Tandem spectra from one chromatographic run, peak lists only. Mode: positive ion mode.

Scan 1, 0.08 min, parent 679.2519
strong (>30%): 337.104 365.136
medium (5-30%): 338.105 366.140
weak (<5%): 367.149

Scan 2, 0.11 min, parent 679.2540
strong (>30%): 337.105 365.136
medium (5-30%): 338.107 366.141
weak (<5%): 391.088

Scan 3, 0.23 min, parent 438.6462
strong (>30%): 138.055 168.066 245.051 263.061
medium (5-30%): 126.055 139.058 143.019 144.066 161.030 169.034 185.029 186.076 187.046 197.030 203.040 204.087 215.042 246.052 264.065 286.079 305.072 366.141

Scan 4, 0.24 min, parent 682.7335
strong (>30%): 138.056 168.065 186.077 204.087 245.050 263.061 305.072 366.137 383.104 511.166
medium (5-30%): 144.063 205.088 257.052 264.066 265.061 276.088 306.071 307.072 365.095 367.141 439.146 512.195

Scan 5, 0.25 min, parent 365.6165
strong (>30%): 138.055 203.052
medium (5-30%): 126.056 144.066 168.066 169.037 185.039 186.073 187.049 197.032 204.054 245.051 263.060
weak (<5%): 161.028 204.090

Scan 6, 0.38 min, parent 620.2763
strong (>30%): 132.102
medium (5-30%): 86.097 133.105 145.050 163.060 540.007
weak (<5%): 127.039 129.055 147.065 477.988 558.015

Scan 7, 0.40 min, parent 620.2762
strong (>30%): 132.102
medium (5-30%): 86.098 133.105 145.049 147.064 163.060 477.989 540.005 558.015
weak (<5%): 127.040 393.971 415.972 455.985 475.995 541.009

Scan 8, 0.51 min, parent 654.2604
strong (>30%): 120.081 166.086
medium (5-30%): 121.085 163.059 167.089 337.105 338.108
weak (<5%): 145.049 149.061 326.127

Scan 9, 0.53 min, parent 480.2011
strong (>30%): 120.081 166.086
medium (5-30%): 121.084 149.060 167.089
weak (<5%): 131.048 138.055

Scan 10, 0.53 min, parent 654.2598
strong (>30%): 120.081 166.086 337.104
medium (5-30%): 163.060 167.089 338.106
weak (<5%): 121.084 149.059

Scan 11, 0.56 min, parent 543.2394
strong (>30%): 297.144
medium (5-30%): 132.102 173.127 201.122 210.111 219.133 279.135 298.145 309.144 327.154 345.165 363.176
weak (<5%): 138.055 204.085 251.137 299.153 328.158 337.105 507.217

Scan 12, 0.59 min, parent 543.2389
strong (>30%): 297.144
medium (5-30%): 132.102 138.054 173.128 201.123 210.112 219.134 298.147 309.143 327.155 345.165 363.120 363.176
weak (<5%): 170.081 251.138 279.134 281.149 328.158 337.104 346.169

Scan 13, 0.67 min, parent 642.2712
strong (>30%): 396.176 408.176 426.187
medium (5-30%): 149.061 164.106 194.116 196.134 205.080 229.120 230.137 279.134 283.090 307.130 318.165 319.130 337.139 397.178 409.182 427.190 444.195 462.211 624.265

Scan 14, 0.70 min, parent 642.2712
strong (>30%): 396.176 408.175
medium (5-30%): 149.060 164.107 194.116 196.132 229.118 230.137 279.134 283.092 307.131 318.164 319.129 337.140 397.179 409.178 426.186 427.192 444.196 462.207 463.209 624.263

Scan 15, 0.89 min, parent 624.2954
strong (>30%): 622.028
medium (5-30%): 378.202 540.004
weak (<5%): 477.988 558.016

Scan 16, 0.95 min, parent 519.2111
strong (>30%): 188.070
medium (5-30%): 146.059 189.073 205.096 337.105
weak (<5%): 159.091 206.100

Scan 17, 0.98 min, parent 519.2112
strong (>30%): 188.070
medium (5-30%): 146.059 189.074 205.096 337.103
weak (<5%): 206.099

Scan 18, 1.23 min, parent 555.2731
strong (>30%): 307.164 309.179
medium (5-30%): 150.090 164.106 182.116 210.111 216.122 229.153 230.137 231.169 308.166 310.183 337.174 339.189 355.186 357.200 373.193 375.211 392.190 517.237 519.253 535.247

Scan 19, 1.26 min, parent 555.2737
strong (>30%): 307.164 309.180
medium (5-30%): 150.091 164.107 182.117 210.112 216.122 229.153 230.137 231.169 308.168 310.183 339.190 340.192 355.185 357.200 373.194 375.211 392.190 517.238 519.252 537.262

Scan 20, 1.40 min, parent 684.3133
strong (>30%): 277.190 438.221 468.232
medium (5-30%): 164.106 194.117 196.132 211.142 230.137 289.191 305.185 307.200 317.188 325.136 335.194 343.219 392.190 439.225 450.219 469.234 486.233 504.253 666.309

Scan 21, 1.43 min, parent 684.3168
strong (>30%): 277.190 438.221 439.222 450.221 468.231
medium (5-30%): 164.106 196.132 199.181 211.143 227.176 230.137 305.184 307.202 317.187 325.136 325.212 335.196 392.185 451.226 469.235 504.257 666.302

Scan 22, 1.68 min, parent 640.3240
strong (>30%): 277.189 394.231 424.242
medium (5-30%): 164.106 194.117 196.131 199.179 223.094 227.174 230.136 278.193 281.148 305.183 307.199 325.212 335.195 392.188 395.234 406.232 425.243 460.264 622.315

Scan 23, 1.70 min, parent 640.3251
strong (>30%): 277.189 394.232 424.241
medium (5-30%): 164.107 194.116 196.132 227.173 230.137 278.192 279.204 281.147 305.184 307.199 325.209 335.196 343.218 392.190 395.234 406.231 425.245 460.262 622.315

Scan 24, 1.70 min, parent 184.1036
strong (>30%): 97.065 123.079 125.059
medium (5-30%): 67.057 71.050 79.055 81.071 91.055 93.071 95.050 95.086 97.968 99.045 109.102 112.015 113.963 119.084 126.061 127.039 137.094 141.091 165.090

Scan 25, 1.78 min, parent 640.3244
strong (>30%): 277.189 394.231 424.241
medium (5-30%): 164.105 194.115 196.131 199.179 227.173 230.137 278.193 279.204 281.146 305.184 307.198 325.211 335.194 343.221 392.190 395.234 406.230 425.244 460.263

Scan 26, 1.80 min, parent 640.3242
strong (>30%): 277.188 394.231 424.241
medium (5-30%): 164.105 194.117 196.132 227.173 230.136 278.191 279.203 281.146 305.183 307.198 325.210 335.193 343.218 392.189 395.233 406.229 425.244 442.252 460.262

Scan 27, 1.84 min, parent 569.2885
strong (>30%): 323.194
medium (5-30%): 86.097 164.105 196.132 210.110 230.137 245.184 277.188 324.197 337.102 353.205 371.214 389.225 533.269
weak (<5%): 212.126 325.202 354.206 372.217 392.183 551.278

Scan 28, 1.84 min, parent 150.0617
strong (>30%): 105.035
medium (5-30%): 77.039 95.049 106.039
weak (<5%): 96.054 104.999 150.062

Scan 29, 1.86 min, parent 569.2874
strong (>30%): 323.194
medium (5-30%): 164.105 196.131 230.137 245.183 324.197 337.102 353.205 371.216 372.219 389.227 533.265
weak (<5%): 86.098 194.116 200.125 210.112 212.124 277.188 354.210 392.190 551.274

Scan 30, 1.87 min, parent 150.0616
strong (>30%): 95.049 105.034
medium (5-30%): 77.040 106.035

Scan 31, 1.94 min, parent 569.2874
strong (>30%): 323.194
medium (5-30%): 164.105 196.132 210.111 212.127 230.137 245.185 324.196 337.102 353.204 354.205 371.214 372.217 389.225 392.189 533.267 551.275
weak (<5%): 86.096 194.115 200.126 277.189 390.229

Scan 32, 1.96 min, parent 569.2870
strong (>30%): 323.194
medium (5-30%): 86.097 164.106 196.131 212.127 230.136 245.184 324.197 353.204 371.214 389.225 533.267 551.278
weak (<5%): 194.115 197.134 210.111 277.189 325.203 354.207 372.219 390.227 392.189

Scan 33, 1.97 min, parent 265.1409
strong (>30%): 91.054 130.064 175.084
medium (5-30%): 92.056 119.085 120.079 121.063 129.070 133.100 135.080 143.083 145.101 147.082 157.074 158.062 159.078 159.116 175.108 176.088 203.080 217.040 245.091

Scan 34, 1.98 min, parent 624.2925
strong (>30%): 622.024
medium (5-30%): 263.137 540.001
weak (<5%): 235.142 378.199 477.984 558.012

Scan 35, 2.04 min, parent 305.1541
strong (>30%): 137.059 305.154
weak (<5%): 122.035 138.063 153.070 181.064 213.091 235.049 241.085

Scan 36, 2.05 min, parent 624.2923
strong (>30%): 622.023
medium (5-30%): 235.142 263.137 378.199 540.001
weak (<5%): 265.152 293.147 408.209 477.985 558.012

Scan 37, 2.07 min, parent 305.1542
strong (>30%): 305.154
medium (5-30%): 137.059
weak (<5%): 94.041 122.035 138.063 153.068 155.033 181.062 213.088

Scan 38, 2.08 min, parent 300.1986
strong (>30%): 89.060 137.058 141.101
medium (5-30%): 86.098 90.063 113.106 116.070 122.035 133.086 157.132 169.095 177.111 181.060 211.105 212.109 283.169
weak (<5%): 87.043 138.060 153.070 182.071 195.122 209.060

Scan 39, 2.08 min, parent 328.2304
strong (>30%): 105.033 149.058
medium (5-30%): 133.087 280.164
weak (<5%): 178.997 195.119 199.028 217.036 223.095 253.153 283.159

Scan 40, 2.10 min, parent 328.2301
strong (>30%): 149.059
medium (5-30%): 105.033 235.141 280.161 283.166
weak (<5%): 89.060 133.085 177.138 199.026 217.037 235.047 265.145

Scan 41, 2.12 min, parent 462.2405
strong (>30%): 188.088 235.140 263.137 283.162
medium (5-30%): 116.070 122.061 152.071 170.077 189.091 205.047 206.098 212.127 230.138 236.147 237.157 265.149 284.167 293.145 301.178 311.156 378.200 408.211

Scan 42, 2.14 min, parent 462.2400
strong (>30%): 188.091 235.141 263.136 283.163
medium (5-30%): 122.058 157.131 170.080 206.102 212.126 221.067 230.137 234.134 235.046 237.152 265.152 284.165 293.145 301.174 311.157 331.141 378.195 408.212

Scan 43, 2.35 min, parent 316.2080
strong (>30%): 102.091 105.033 149.058
medium (5-30%): 106.037 115.037 123.116 150.061 316.208
weak (<5%): 81.070 84.081 128.105

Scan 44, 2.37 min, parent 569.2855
strong (>30%): 323.193
medium (5-30%): 164.105 196.131 210.110 230.135 245.183 277.188 324.196 353.203 371.214 389.223 533.265
weak (<5%): 86.096 186.110 197.134 212.125 325.201 335.193 354.206 372.217 390.227 551.276

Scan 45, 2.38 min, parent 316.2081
strong (>30%): 102.091 105.033 149.058
medium (5-30%): 115.038 123.116 150.061 316.208
weak (<5%): 81.069 84.081 106.037 128.107

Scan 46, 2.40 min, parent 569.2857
strong (>30%): 323.193
medium (5-30%): 164.105 186.110 196.131 210.110 230.136 245.183 277.188 324.196 353.203 371.214 389.224 533.265
weak (<5%): 86.096 197.134 212.126 325.204 335.193 354.207 372.217 390.227 551.275

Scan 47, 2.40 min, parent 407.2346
strong (>30%): 164.105 212.126 230.136 323.193 371.213
medium (5-30%): 86.097 128.106 140.105 168.100 186.111 194.116 196.131 210.109 231.139 245.183 258.131 277.188 324.196 325.205 353.203 372.218 389.223

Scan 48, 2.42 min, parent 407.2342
strong (>30%): 164.105 212.125 230.136 323.193 371.214
medium (5-30%): 86.096 138.053 140.106 168.100 186.110 194.115 196.131 210.111 213.129 231.139 245.183 258.130 277.187 324.197 325.207 353.203 389.224

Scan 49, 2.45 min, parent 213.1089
strong (>30%): 107.048 167.068
medium (5-30%): 78.048 79.054 91.054 95.049 103.054 105.033 105.068 106.038 122.038 123.043 124.053 135.079 137.059 139.037 147.042 149.058 151.038 152.045 163.073 168.072

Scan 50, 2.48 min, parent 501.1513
strong (>30%): 501.152
medium (5-30%): 185.079
weak (<5%): 125.060 153.055 154.058 167.067 170.055 186.083 187.081 201.004 209.076 223.052 259.059 268.068 283.151 317.080 318.081 343.071 351.094 369.111 403.088 471.106

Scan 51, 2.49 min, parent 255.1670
strong (>30%): 191.152 219.147 237.157 255.168
medium (5-30%): 107.058 108.066 121.077 209.163 220.148 238.161
weak (<5%): 192.154

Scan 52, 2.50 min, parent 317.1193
strong (>30%): 105.033 149.058 167.068 178.060 182.054 194.054 197.078
medium (5-30%): 139.073 150.061 152.046 166.060 170.056 179.032 181.083 183.060 185.077 192.076 195.062 209.077 220.070 235.094 263.087

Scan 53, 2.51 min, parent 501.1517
strong (>30%): 501.152
medium (5-30%): 185.078
weak (<5%): 97.028 153.052 154.059 170.054 177.003 186.081 187.084 201.003 209.078 219.014 251.122 259.061 268.067 313.054 317.081 327.073 403.084 427.090 445.099 471.101

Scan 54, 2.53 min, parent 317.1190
strong (>30%): 105.032 149.058 182.055 194.054 197.078
medium (5-30%): 139.075 150.062 152.044 153.053 166.060 167.068 169.047 170.055 178.060 179.032 181.083 183.061 185.079 195.060 209.078 220.070 235.093

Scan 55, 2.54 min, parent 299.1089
strong (>30%): 98.974 153.051 154.060 181.049 185.079 194.055
medium (5-30%): 95.049 116.986 125.056 140.044 158.992 161.011 167.071 169.048 170.055 177.007 179.028 189.005 192.075 195.062 197.074 237.029

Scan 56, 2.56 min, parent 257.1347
strong (>30%): 133.063 137.058
medium (5-30%): 105.069 138.061 163.074 165.089
weak (<5%): 103.054 122.033 175.074

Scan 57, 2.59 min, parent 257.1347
strong (>30%): 137.058
medium (5-30%): 105.069 122.034 133.063 138.061 165.089
weak (<5%): 107.048 163.073

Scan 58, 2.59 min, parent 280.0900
strong (>30%): 92.049 108.043 124.085 156.009 204.041
medium (5-30%): 110.059 122.070 125.088 157.012 186.031 205.044 213.110
weak (<5%): 93.054 95.060 109.047 123.077 125.071 214.113 280.090

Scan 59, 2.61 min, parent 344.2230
strong (>30%): 89.060 133.084
medium (5-30%): 105.032 134.089 163.073 177.110 186.144 327.196
weak (<5%): 90.063 178.112 195.119 239.144 246.041 283.168 306.049

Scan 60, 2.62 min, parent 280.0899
strong (>30%): 92.049 108.043 124.085 156.009 204.041
medium (5-30%): 110.059 122.070 125.088 186.030 205.043 213.110
weak (<5%): 93.054 95.060 109.046 123.077 125.071 157.012

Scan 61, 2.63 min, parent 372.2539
strong (>30%): 123.079 141.091 151.073 169.083 187.094
medium (5-30%): 89.060 105.069 116.068 124.082 133.085 143.068 177.107 181.084 183.071 188.097 189.125 199.061 217.072 261.058 267.110 327.195 370.182

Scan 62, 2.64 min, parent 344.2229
strong (>30%): 89.059 105.032 133.084 163.073
medium (5-30%): 90.062 103.039 106.036 164.074 177.110 186.147 188.127 201.117 213.073 217.071 243.050 261.059 327.198
weak (<5%): 107.085 125.057 134.086 199.062 247.073

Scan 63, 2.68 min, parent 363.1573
strong (>30%): 305.152 363.157
medium (5-30%): 105.034 163.073 166.122 184.130
weak (<5%): 86.094 145.100 151.040 164.076 165.083 185.072 221.089 261.060 347.154

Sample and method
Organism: Homo sapiens
MS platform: maXis
Preparation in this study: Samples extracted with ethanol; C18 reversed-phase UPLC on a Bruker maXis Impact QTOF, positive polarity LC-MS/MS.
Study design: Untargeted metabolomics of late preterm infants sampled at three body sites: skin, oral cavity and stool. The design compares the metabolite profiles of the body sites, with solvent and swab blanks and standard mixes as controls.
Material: feces
Clinical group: healthy late preterm infant
Method: C18 RP-UPLC maXis Impact positive mode
Keywords: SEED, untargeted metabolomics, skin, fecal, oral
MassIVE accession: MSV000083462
